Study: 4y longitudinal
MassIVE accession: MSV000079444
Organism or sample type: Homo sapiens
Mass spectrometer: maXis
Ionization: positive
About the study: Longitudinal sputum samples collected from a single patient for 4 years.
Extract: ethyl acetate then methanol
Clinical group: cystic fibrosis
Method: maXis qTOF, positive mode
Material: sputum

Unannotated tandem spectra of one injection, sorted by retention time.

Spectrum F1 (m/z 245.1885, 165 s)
239.939 = 40
228.031 = 40
226.944 = 39
217.088 = 39
209.940 = 64
196.042 = 37
168.012 = 40
132.106 = 50
129.106 = 100
126.090 = 39
116.931 = 37
111.074 = 37
110.072 = 40
109.074 = 39

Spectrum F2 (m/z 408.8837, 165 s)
373.219 = 37
321.177 = 53
319.662 = 32
265.121 = 33
226.122 = 37
217.083 = 56
169.099 = 33
157.064 = 39
155.084 = 61
136.075 = 44
129.104 = 100
127.088 = 67
116.071 = 38
110.071 = 44

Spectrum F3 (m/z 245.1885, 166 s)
193.091 = 36
191.923 = 42
152.949 = 39
151.065 = 35
146.065 = 35
141.100 = 35
139.084 = 54
136.049 = 37
135.025 = 40
132.102 = 100
130.105 = 38
129.104 = 86
110.073 = 59
97.073 = 36

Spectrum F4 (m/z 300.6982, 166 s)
282.154 = 51
265.135 = 30
246.160 = 29
228.146 = 48
211.120 = 94
198.022 = 49
189.126 = 55
169.099 = 27
157.135 = 100
136.078 = 42
129.104 = 53
124.090 = 26
118.086 = 55
110.071 = 37

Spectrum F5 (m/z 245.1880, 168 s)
216.063 = 37
167.082 = 48
164.971 = 43
154.069 = 42
153.997 = 38
140.029 = 38
130.085 = 67
129.103 = 100
120.079 = 62
112.089 = 38
111.094 = 45
108.006 = 38
103.054 = 49
93.072 = 38

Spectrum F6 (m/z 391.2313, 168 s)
349.687 = 70
341.662 = 69
269.162 = 61
251.150 = 81
246.179 = 58
234.156 = 60
201.123 = 59
187.104 = 72
173.129 = 100
149.026 = 92
130.089 = 84
129.104 = 63
113.071 = 61
110.071 = 66

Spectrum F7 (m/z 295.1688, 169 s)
278.063 = 4
244.116 = 4
183.984 = 4
158.930 = 6
147.115 = 7
141.112 = 4
137.081 = 15
136.077 = 100
129.105 = 8
120.081 = 9
119.051 = 40
110.071 = 12
103.056 = 10
91.055 = 10

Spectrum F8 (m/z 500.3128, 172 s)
313.188 = 90
299.173 = 56
256.132 = 33
229.157 = 37
213.161 = 70
198.124 = 32
187.109 = 100
185.168 = 68
185.130 = 58
157.135 = 79
155.081 = 38
129.103 = 37
127.087 = 37
101.071 = 60

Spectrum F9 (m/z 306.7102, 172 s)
305.161 = 21
271.210 = 28
260.199 = 22
240.136 = 32
201.122 = 27
199.180 = 26
187.110 = 26
147.112 = 41
136.074 = 25
130.101 = 22
130.086 = 21
129.103 = 100
120.086 = 26
110.070 = 24

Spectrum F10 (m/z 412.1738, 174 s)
407.195 = 24
276.159 = 31
231.062 = 36
217.085 = 26
215.139 = 51
201.125 = 27
170.061 = 100
159.093 = 94
147.114 = 41
145.099 = 25
136.079 = 46
130.068 = 34
129.103 = 73
120.079 = 25

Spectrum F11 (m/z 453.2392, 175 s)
253.122 = 18
215.140 = 8
208.099 = 7
201.123 = 9
174.133 = 10
173.130 = 58
169.094 = 6
159.087 = 5
140.080 = 6
137.081 = 9
136.077 = 100
129.103 = 13
120.079 = 8
110.073 = 7

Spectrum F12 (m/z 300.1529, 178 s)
283.109 = 22
214.134 = 78
197.101 = 100
196.120 = 23
193.092 = 31
184.113 = 23
172.113 = 27
165.058 = 22
136.076 = 80
129.104 = 66
123.046 = 34
121.085 = 23
120.082 = 66
115.086 = 28

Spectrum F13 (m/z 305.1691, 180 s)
294.189 = 31
263.905 = 13
244.914 = 16
244.129 = 23
226.119 = 31
209.097 = 17
188.077 = 19
184.111 = 26
173.130 = 48
166.092 = 19
129.103 = 100
125.075 = 14
120.082 = 27
110.071 = 17

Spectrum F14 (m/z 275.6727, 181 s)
263.126 = 35
253.086 = 59
246.110 = 40
241.073 = 38
235.118 = 71
234.945 = 62
220.048 = 40
212.944 = 35
199.091 = 37
183.016 = 37
166.062 = 43
152.956 = 56
120.081 = 100
110.073 = 46

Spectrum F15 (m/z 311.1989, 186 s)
292.170 = 18
275.151 = 17
256.166 = 32
235.118 = 41
226.154 = 17
207.127 = 16
193.144 = 18
166.063 = 39
157.134 = 30
143.121 = 16
136.077 = 37
129.102 = 100
120.082 = 22
110.072 = 30

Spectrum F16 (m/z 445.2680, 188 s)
382.246 = 46
314.174 = 54
283.179 = 40
229.155 = 100
227.173 = 54
216.146 = 55
215.139 = 93
215.107 = 86
201.124 = 62
188.076 = 55
187.145 = 43
187.106 = 52
129.104 = 42
127.090 = 64

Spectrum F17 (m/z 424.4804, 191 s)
413.257 = 40
380.235 = 37
329.212 = 43
284.144 = 31
233.099 = 29
216.099 = 43
197.132 = 30
186.126 = 46
173.095 = 100
166.086 = 33
136.076 = 40
132.104 = 28
129.103 = 96
102.056 = 49

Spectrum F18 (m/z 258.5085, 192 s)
254.963 = 34
236.951 = 64
235.938 = 34
231.930 = 30
200.926 = 90
186.076 = 27
173.009 = 29
157.112 = 100
133.979 = 27
130.065 = 43
129.100 = 38
120.079 = 66
103.053 = 32
95.087 = 29

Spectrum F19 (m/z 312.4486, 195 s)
300.153 = 73
298.152 = 41
294.924 = 47
253.168 = 47
242.192 = 61
234.121 = 52
230.937 = 59
225.176 = 73
159.093 = 46
157.110 = 58
156.078 = 100
138.067 = 47
129.106 = 94
110.072 = 82

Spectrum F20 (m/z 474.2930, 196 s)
272.161 = 27
211.144 = 19
203.138 = 26
203.100 = 15
201.125 = 100
188.073 = 16
173.130 = 90
157.135 = 17
143.083 = 17
136.077 = 23
132.100 = 15
129.102 = 52
120.082 = 26
115.088 = 16

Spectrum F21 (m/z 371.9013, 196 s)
304.100 = 48
279.146 = 45
276.177 = 50
243.136 = 56
233.129 = 45
223.108 = 46
215.139 = 100
185.130 = 60
157.136 = 47
143.117 = 86
136.075 = 56
132.103 = 56
130.067 = 51
120.079 = 89

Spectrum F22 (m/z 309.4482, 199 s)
293.130 = 58
290.895 = 49
280.100 = 42
256.113 = 45
229.012 = 43
224.045 = 49
158.074 = 41
155.031 = 57
137.080 = 41
129.104 = 74
129.068 = 43
120.083 = 100
118.000 = 50
107.057 = 53

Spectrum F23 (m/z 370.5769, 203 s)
355.279 = 83
300.159 = 35
297.150 = 26
284.126 = 100
270.193 = 60
242.201 = 34
218.154 = 31
187.074 = 28
183.152 = 27
155.085 = 23
129.104 = 37
127.087 = 30
112.090 = 23
102.056 = 25

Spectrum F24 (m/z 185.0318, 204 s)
173.024 = 47
158.016 = 28
156.011 = 94
155.013 = 68
143.999 = 28
142.986 = 52
140.000 = 31
137.002 = 91
133.981 = 78
109.993 = 72
108.046 = 100
107.061 = 29
96.943 = 23
92.051 = 55

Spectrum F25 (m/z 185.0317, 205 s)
173.027 = 59
157.025 = 35
156.010 = 84
155.016 = 69
142.989 = 64
140.959 = 43
133.980 = 63
124.973 = 35
116.973 = 48
115.970 = 54
108.044 = 100
107.063 = 68
97.961 = 82
92.059 = 35

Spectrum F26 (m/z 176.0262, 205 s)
156.963 = 100
156.014 = 17
155.014 = 45
152.062 = 18
140.958 = 18
138.952 = 57
134.944 = 52
122.068 = 20
122.022 = 18
118.961 = 17
116.936 = 41
109.989 = 18
108.043 = 17
107.063 = 17

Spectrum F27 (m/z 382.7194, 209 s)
369.156 = 50
355.272 = 35
301.883 = 25
297.095 = 25
288.171 = 25
271.152 = 33
243.131 = 31
235.075 = 27
212.111 = 59
186.129 = 26
143.119 = 34
136.074 = 25
129.104 = 67
120.081 = 100

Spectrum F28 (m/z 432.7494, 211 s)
412.237 = 62
365.657 = 42
362.361 = 40
352.892 = 43
326.138 = 40
274.124 = 100
265.151 = 56
263.137 = 47
228.173 = 40
227.154 = 45
175.070 = 42
157.061 = 53
129.105 = 43
120.082 = 93

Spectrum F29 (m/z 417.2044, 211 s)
407.175 = 29
389.161 = 26
299.670 = 20
295.148 = 55
294.182 = 22
278.128 = 34
270.114 = 21
264.144 = 23
263.142 = 100
190.097 = 26
155.095 = 26
129.106 = 38
120.081 = 63
110.073 = 63

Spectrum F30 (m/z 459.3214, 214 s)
328.222 = 59
299.078 = 31
243.138 = 27
237.139 = 25
233.152 = 63
227.178 = 36
216.143 = 28
215.140 = 39
209.099 = 29
199.182 = 100
187.146 = 72
132.103 = 30
120.079 = 86
110.071 = 26

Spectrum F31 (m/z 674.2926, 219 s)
509.211 = 14
409.168 = 24
408.164 = 21
378.166 = 34
280.118 = 22
279.119 = 49
277.118 = 26
267.136 = 33
252.124 = 24
251.122 = 100
231.101 = 26
203.103 = 19
166.089 = 20
120.081 = 19

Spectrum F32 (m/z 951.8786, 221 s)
951.884 = 100
949.268 = 38
918.236 = 38
903.436 = 36
903.384 = 46
888.128 = 45
856.372 = 39
849.873 = 42
843.381 = 36
795.660 = 36
748.059 = 45
595.366 = 35
584.861 = 36
491.307 = 39

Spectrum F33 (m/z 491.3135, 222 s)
486.268 = 46
469.380 = 26
441.684 = 30
397.212 = 27
390.753 = 33
363.715 = 39
326.228 = 32
325.724 = 47
302.679 = 25
284.129 = 100
263.145 = 38
256.131 = 59
244.095 = 32
203.141 = 65

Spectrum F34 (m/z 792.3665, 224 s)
789.425 = 21
724.863 = 22
724.370 = 20
716.187 = 18
639.968 = 18
628.341 = 26
454.272 = 19
426.199 = 20
330.169 = 22
328.230 = 16
265.144 = 17
263.142 = 24
231.175 = 31
229.157 = 100

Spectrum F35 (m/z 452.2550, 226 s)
402.216 = 41
400.168 = 27
343.751 = 24
343.190 = 34
317.094 = 25
302.174 = 31
271.155 = 22
255.149 = 58
212.143 = 23
205.119 = 27
201.124 = 31
174.135 = 30
173.128 = 100
120.078 = 40

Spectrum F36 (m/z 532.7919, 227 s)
458.690 = 9
452.395 = 11
416.438 = 9
415.226 = 12
363.205 = 11
362.214 = 32
360.216 = 12
351.704 = 19
318.179 = 9
243.140 = 21
216.142 = 18
215.141 = 100
171.110 = 15
120.084 = 25

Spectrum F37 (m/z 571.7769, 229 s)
480.698 = 17
462.709 = 22
448.176 = 29
380.147 = 73
251.105 = 58
243.134 = 17
231.171 = 27
229.154 = 19
229.136 = 18
223.109 = 100
215.141 = 43
203.141 = 18
173.135 = 21
120.084 = 21

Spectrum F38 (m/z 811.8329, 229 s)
811.833 = 64
776.288 = 43
752.294 = 42
704.745 = 53
628.346 = 44
578.807 = 48
565.253 = 49
510.738 = 41
502.241 = 42
475.264 = 43
474.254 = 46
411.676 = 58
231.158 = 41
229.156 = 100

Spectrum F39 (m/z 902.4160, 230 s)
891.417 = 26
887.849 = 22
844.601 = 29
819.019 = 27
792.939 = 33
765.127 = 25
755.294 = 24
708.708 = 26
617.276 = 22
545.316 = 25
413.187 = 22
245.135 = 22
244.131 = 100
147.072 = 22

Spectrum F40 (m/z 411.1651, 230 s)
388.896 = 99
372.880 = 76
371.889 = 95
370.884 = 91
368.893 = 100
359.248 = 79
352.883 = 88
344.379 = 72
342.361 = 74
334.181 = 80
330.940 = 76
320.128 = 73
301.146 = 96
120.084 = 77

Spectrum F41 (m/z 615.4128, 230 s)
615.408 = 49
502.315 = 43
454.267 = 38
356.221 = 64
318.185 = 28
261.204 = 43
260.200 = 56
243.135 = 100
242.188 = 47
225.126 = 75
215.136 = 38
166.089 = 38
129.102 = 66
120.082 = 35

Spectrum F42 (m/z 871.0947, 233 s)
795.382 = 44
756.914 = 40
756.027 = 39
736.315 = 34
722.261 = 35
684.676 = 39
684.332 = 36
411.200 = 34
408.203 = 50
407.204 = 53
389.189 = 41
279.136 = 100
226.122 = 52
159.099 = 33

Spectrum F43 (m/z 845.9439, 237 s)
845.944 = 90
815.884 = 37
703.414 = 39
588.288 = 36
587.945 = 34
568.611 = 36
562.333 = 61
467.280 = 35
415.266 = 100
347.184 = 37
244.141 = 35
244.116 = 61
233.129 = 35
122.068 = 45

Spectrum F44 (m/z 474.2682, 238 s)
472.223 = 75
468.201 = 83
418.850 = 70
418.696 = 66
408.388 = 66
396.720 = 91
364.835 = 65
357.878 = 72
237.153 = 64
228.185 = 88
147.106 = 64
120.083 = 64
118.082 = 100
104.057 = 64

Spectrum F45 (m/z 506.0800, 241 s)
484.655 = 29
370.895 = 27
272.163 = 41
260.196 = 29
227.168 = 29
215.140 = 52
201.126 = 35
199.179 = 33
188.147 = 30
187.144 = 100
185.092 = 74
171.114 = 51
157.095 = 60
129.103 = 44

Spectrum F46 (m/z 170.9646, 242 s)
164.930 = 4
157.949 = 39
155.902 = 14
134.945 = 100
124.970 = 30
118.929 = 35
117.102 = 10
117.020 = 6
116.934 = 99
115.968 = 32
110.975 = 28
98.006 = 36

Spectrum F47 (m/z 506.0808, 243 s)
477.910 = 56
441.807 = 57
428.250 = 64
424.777 = 54
424.133 = 52
412.775 = 53
411.010 = 50
391.166 = 60
351.723 = 50
338.228 = 55
318.180 = 51
290.888 = 51
187.146 = 100
129.105 = 81

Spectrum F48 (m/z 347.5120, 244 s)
340.651 = 32
337.865 = 31
334.153 = 100
333.151 = 42
289.891 = 51
270.108 = 47
256.103 = 43
249.946 = 30
235.029 = 30
170.058 = 42
159.113 = 93
154.074 = 32
130.067 = 38
114.093 = 36

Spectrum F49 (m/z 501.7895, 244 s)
468.343 = 31
445.756 = 30
431.171 = 26
429.252 = 39
404.660 = 27
391.718 = 29
373.187 = 28
316.179 = 47
310.050 = 29
286.162 = 26
203.140 = 100
159.115 = 45
132.097 = 28
121.083 = 27

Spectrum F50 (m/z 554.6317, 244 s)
548.313 = 33
543.468 = 33
522.309 = 49
517.882 = 36
517.322 = 47
484.220 = 38
463.827 = 36
423.908 = 34
343.163 = 78
230.081 = 100
217.078 = 32
212.062 = 46
184.070 = 45
120.081 = 76

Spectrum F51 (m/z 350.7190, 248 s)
348.416 = 19
342.209 = 26
327.101 = 19
322.890 = 19
303.871 = 20
297.196 = 24
294.912 = 18
293.900 = 18
242.151 = 26
229.121 = 57
225.129 = 17
201.125 = 100
183.117 = 27
118.089 = 35

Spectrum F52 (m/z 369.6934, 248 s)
329.869 = 50
320.652 = 49
317.094 = 51
312.672 = 51
310.898 = 55
293.856 = 100
284.122 = 57
274.893 = 49
272.159 = 52
267.155 = 52
267.096 = 59
264.111 = 53
257.137 = 50
246.882 = 52

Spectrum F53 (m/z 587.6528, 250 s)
581.981 = 42
575.802 = 48
514.744 = 47
474.258 = 42
443.725 = 64
440.265 = 43
380.720 = 50
329.151 = 48
326.253 = 100
245.191 = 41
205.098 = 44
201.125 = 45
187.115 = 60
186.086 = 41

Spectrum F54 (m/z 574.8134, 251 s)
574.815 = 100
573.273 = 15
571.999 = 11
532.747 = 11
525.786 = 19
510.715 = 11
500.258 = 11
456.158 = 12
435.841 = 10
351.699 = 11
271.971 = 10
247.135 = 10
225.136 = 10
187.112 = 10

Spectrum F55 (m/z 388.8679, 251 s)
370.887 = 54
362.668 = 41
359.188 = 65
356.874 = 43
356.176 = 39
352.881 = 44
343.176 = 44
340.846 = 41
337.170 = 39
326.153 = 38
316.145 = 41
306.175 = 38
287.128 = 43
197.126 = 100

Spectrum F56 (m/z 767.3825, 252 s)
698.903 = 66
681.202 = 68
649.381 = 74
595.997 = 61
571.314 = 61
543.760 = 62
473.262 = 61
458.241 = 96
375.221 = 100
326.703 = 96
279.137 = 72
229.156 = 95
219.133 = 68
120.085 = 97

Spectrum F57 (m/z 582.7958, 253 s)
582.798 = 100
574.306 = 31
562.293 = 37
553.474 = 30
507.603 = 34
506.407 = 34
500.178 = 30
492.358 = 34
442.401 = 32
344.700 = 30
299.915 = 30
277.135 = 55
238.041 = 33
155.098 = 38

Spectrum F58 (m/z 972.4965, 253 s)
871.064 = 64
817.112 = 68
799.245 = 59
757.339 = 59
756.338 = 100
751.225 = 76
673.882 = 59
643.740 = 63
587.318 = 60
501.194 = 83
444.249 = 59
366.148 = 56
215.139 = 81
129.102 = 57

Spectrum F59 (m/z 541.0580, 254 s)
507.505 = 60
498.500 = 100
480.488 = 42
473.547 = 29
451.491 = 29
433.509 = 25
424.982 = 26
424.460 = 26
401.204 = 27
395.991 = 25
327.909 = 27
229.125 = 27
201.125 = 35
129.101 = 67

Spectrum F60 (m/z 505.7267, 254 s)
505.724 = 80
458.655 = 65
456.684 = 60
456.193 = 100
440.670 = 61
404.259 = 70
383.840 = 63
369.224 = 62
367.371 = 74
362.797 = 74
344.379 = 61
270.185 = 65
261.162 = 86
159.127 = 74

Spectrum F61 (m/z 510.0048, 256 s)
486.695 = 52
415.915 = 57
414.167 = 57
396.875 = 54
394.144 = 50
388.897 = 100
380.172 = 54
370.886 = 62
361.664 = 66
286.149 = 53
257.124 = 52
187.148 = 50
137.075 = 53
136.075 = 89

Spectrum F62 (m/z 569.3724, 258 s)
555.391 = 27
551.363 = 12
470.263 = 12
455.309 = 22
447.809 = 11
440.327 = 24
359.229 = 12
342.207 = 21
242.153 = 14
230.161 = 24
229.157 = 100
229.120 = 45
202.129 = 19
201.126 = 31

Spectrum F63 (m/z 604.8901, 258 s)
602.340 = 24
592.364 = 25
494.298 = 25
490.800 = 18
467.775 = 18
455.311 = 18
374.252 = 17
367.246 = 18
307.158 = 17
300.158 = 17
286.149 = 18
229.156 = 100
203.124 = 18
143.119 = 17

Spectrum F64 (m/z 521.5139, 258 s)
507.517 = 56
467.108 = 61
450.221 = 60
442.490 = 100
430.878 = 53
426.317 = 62
424.978 = 62
418.317 = 61
400.893 = 53
398.061 = 58
395.995 = 70
382.886 = 63
379.850 = 60
357.694 = 59

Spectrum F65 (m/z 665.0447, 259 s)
623.347 = 16
603.239 = 13
591.354 = 37
588.799 = 15
472.271 = 13
458.260 = 13
409.768 = 14
336.688 = 14
288.154 = 20
249.138 = 13
201.126 = 62
173.128 = 100
169.103 = 13
120.080 = 15

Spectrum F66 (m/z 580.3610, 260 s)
580.356 = 96
519.002 = 99
515.318 = 54
479.264 = 52
478.188 = 49
473.500 = 48
460.845 = 47
377.190 = 48
311.871 = 52
280.178 = 48
229.157 = 100
215.145 = 47
189.091 = 45
120.084 = 44

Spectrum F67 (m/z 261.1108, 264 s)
254.963 = 43
237.946 = 30
236.949 = 100
235.960 = 18
234.952 = 18
218.938 = 29
201.960 = 19
200.929 = 54
198.930 = 17
196.928 = 20
184.954 = 17
174.930 = 18
173.929 = 18
101.951 = 19

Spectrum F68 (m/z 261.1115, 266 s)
254.961 = 36
236.950 = 100
231.948 = 37
230.938 = 58
218.937 = 74
215.981 = 31
203.911 = 35
200.925 = 69
185.916 = 32
164.976 = 31
116.915 = 32
115.970 = 39
106.962 = 32
101.954 = 53

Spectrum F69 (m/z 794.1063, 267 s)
784.427 = 39
783.426 = 34
731.829 = 40
724.166 = 34
702.871 = 40
697.688 = 40
678.197 = 35
622.458 = 44
407.732 = 100
360.209 = 39
300.118 = 40
243.081 = 34
242.148 = 36
127.088 = 35

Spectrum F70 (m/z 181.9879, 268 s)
176.984 = 53
174.987 = 36
158.970 = 41
152.953 = 47
144.982 = 32
142.984 = 60
140.959 = 100
133.978 = 49
116.931 = 62
115.972 = 37
106.962 = 42
101.949 = 56
98.960 = 33
97.961 = 36

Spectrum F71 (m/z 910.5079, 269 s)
742.859 = 19
683.360 = 19
682.365 = 58
655.368 = 19
654.373 = 31
487.237 = 17
486.237 = 100
458.244 = 33
426.280 = 30
425.280 = 93
373.156 = 31
230.164 = 21
229.155 = 52
169.134 = 42

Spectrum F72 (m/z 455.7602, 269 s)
424.254 = 16
373.155 = 18
368.387 = 14
330.893 = 16
328.134 = 18
327.887 = 15
318.922 = 15
308.915 = 15
292.915 = 15
259.113 = 19
231.113 = 18
229.189 = 14
229.158 = 100
169.134 = 31

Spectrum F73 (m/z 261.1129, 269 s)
254.958 = 57
237.951 = 41
236.949 = 100
230.932 = 30
229.913 = 29
218.941 = 61
210.924 = 49
202.922 = 42
201.929 = 44
200.927 = 71
182.981 = 43
142.986 = 28
124.977 = 29
97.989 = 39

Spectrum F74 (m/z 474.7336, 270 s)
474.732 = 100
467.735 = 17
466.233 = 18
452.860 = 19
418.695 = 36
418.193 = 68
410.703 = 13
409.182 = 20
369.672 = 13
362.658 = 11
346.659 = 49
346.183 = 15
345.676 = 31
311.137 = 24

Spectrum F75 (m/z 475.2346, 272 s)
475.230 = 45
467.736 = 24
446.210 = 26
419.197 = 28
418.691 = 26
418.188 = 100
414.272 = 35
411.446 = 25
409.192 = 24
369.660 = 24
352.911 = 28
346.657 = 46
183.161 = 23
120.081 = 24

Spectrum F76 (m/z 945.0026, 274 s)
944.999 = 100
911.746 = 42
879.991 = 45
793.455 = 48
772.151 = 54
707.770 = 67
581.314 = 44
507.303 = 51
495.759 = 39
438.246 = 54
341.217 = 42
199.184 = 40
185.127 = 44
143.115 = 52

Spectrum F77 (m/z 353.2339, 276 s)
320.930 = 39
315.912 = 42
285.870 = 33
285.160 = 32
279.891 = 32
276.887 = 56
273.858 = 33
269.917 = 32
265.894 = 39
248.936 = 40
232.938 = 32
212.918 = 100
186.919 = 38
165.127 = 35

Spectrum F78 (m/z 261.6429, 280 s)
242.939 = 18
237.949 = 21
236.947 = 100
230.935 = 15
227.905 = 19
218.937 = 25
200.927 = 35
192.116 = 18
183.043 = 16
180.954 = 23
162.938 = 27
161.958 = 19
115.966 = 17
106.964 = 29

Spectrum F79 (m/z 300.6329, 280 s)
265.936 = 51
258.906 = 57
253.140 = 100
244.131 = 60
237.927 = 62
222.134 = 52
208.113 = 52
200.929 = 52
192.086 = 52
164.098 = 52
152.158 = 52
136.010 = 55
123.075 = 52
91.055 = 54

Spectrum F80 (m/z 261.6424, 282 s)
236.948 = 100
232.953 = 23
219.942 = 24
218.932 = 53
200.954 = 23
200.928 = 47
172.966 = 23
163.958 = 21
143.997 = 21
142.986 = 23
133.980 = 27
125.982 = 23
124.975 = 26
115.969 = 24

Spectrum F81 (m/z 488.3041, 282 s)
488.303 = 100
474.228 = 27
408.693 = 32
392.364 = 25
388.930 = 25
380.223 = 27
373.304 = 24
371.077 = 25
370.893 = 24
366.880 = 28
359.854 = 30
312.910 = 42
304.031 = 28
270.038 = 32

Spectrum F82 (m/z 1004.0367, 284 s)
945.966 = 22
945.024 = 40
944.962 = 24
944.011 = 100
896.623 = 25
760.938 = 26
530.261 = 31
475.216 = 25
458.195 = 27
373.085 = 24
273.111 = 28
204.087 = 30
191.031 = 28
157.105 = 21

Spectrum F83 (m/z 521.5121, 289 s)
498.499 = 100
492.857 = 52
448.361 = 48
442.485 = 47
440.315 = 51
429.371 = 47
424.494 = 45
422.819 = 49
407.913 = 47
402.852 = 52
390.863 = 45
381.190 = 49
336.908 = 67
315.046 = 53

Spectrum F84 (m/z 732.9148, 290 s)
696.742 = 49
644.018 = 58
604.716 = 53
598.819 = 46
578.735 = 65
559.799 = 48
536.300 = 48
532.780 = 52
505.610 = 47
458.933 = 52
454.730 = 51
394.215 = 52
120.091 = 100
118.086 = 47

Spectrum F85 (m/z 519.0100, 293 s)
507.508 = 49
498.495 = 41
478.820 = 44
476.314 = 34
473.812 = 35
470.719 = 40
442.991 = 34
439.897 = 38
433.182 = 44
424.486 = 100
419.987 = 37
404.484 = 37
341.254 = 40
250.948 = 34

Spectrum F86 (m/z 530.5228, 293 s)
513.733 = 52
507.506 = 85
499.320 = 52
498.497 = 100
495.258 = 53
480.476 = 52
475.932 = 52
445.349 = 54
416.377 = 62
395.872 = 52
393.875 = 52
365.931 = 49
218.080 = 57
130.055 = 61

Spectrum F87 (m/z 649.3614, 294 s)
593.803 = 44
574.391 = 46
552.786 = 45
536.323 = 53
519.219 = 48
494.803 = 46
475.229 = 48
473.331 = 51
462.264 = 53
346.189 = 44
265.277 = 50
217.138 = 100
187.145 = 46
111.043 = 51

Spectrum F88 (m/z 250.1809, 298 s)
234.941 = 100
216.929 = 48
201.946 = 55
200.949 = 62
198.919 = 47
196.918 = 60
194.074 = 64
188.973 = 49
177.920 = 52
166.940 = 48
163.966 = 69
162.935 = 47
140.921 = 50
95.062 = 62

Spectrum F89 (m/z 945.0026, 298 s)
945.013 = 100
861.937 = 61
837.479 = 91
829.378 = 67
705.717 = 56
668.761 = 80
567.292 = 51
521.307 = 83
511.269 = 63
375.125 = 61
371.246 = 52
361.165 = 51
187.071 = 55
123.936 = 72

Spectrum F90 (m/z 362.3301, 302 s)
362.325 = 65
329.898 = 45
321.388 = 51
310.909 = 42
309.902 = 44
304.933 = 41
304.882 = 65
300.895 = 46
291.894 = 40
290.362 = 42
274.892 = 58
270.921 = 46
230.935 = 80
132.101 = 100

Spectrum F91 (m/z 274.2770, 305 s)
274.276 = 100
257.267 = 23
256.264 = 72
236.906 = 7
234.943 = 7
230.248 = 17
212.938 = 8
212.240 = 21
198.944 = 8
168.923 = 7
158.930 = 15
106.088 = 60
104.071 = 7
102.092 = 23
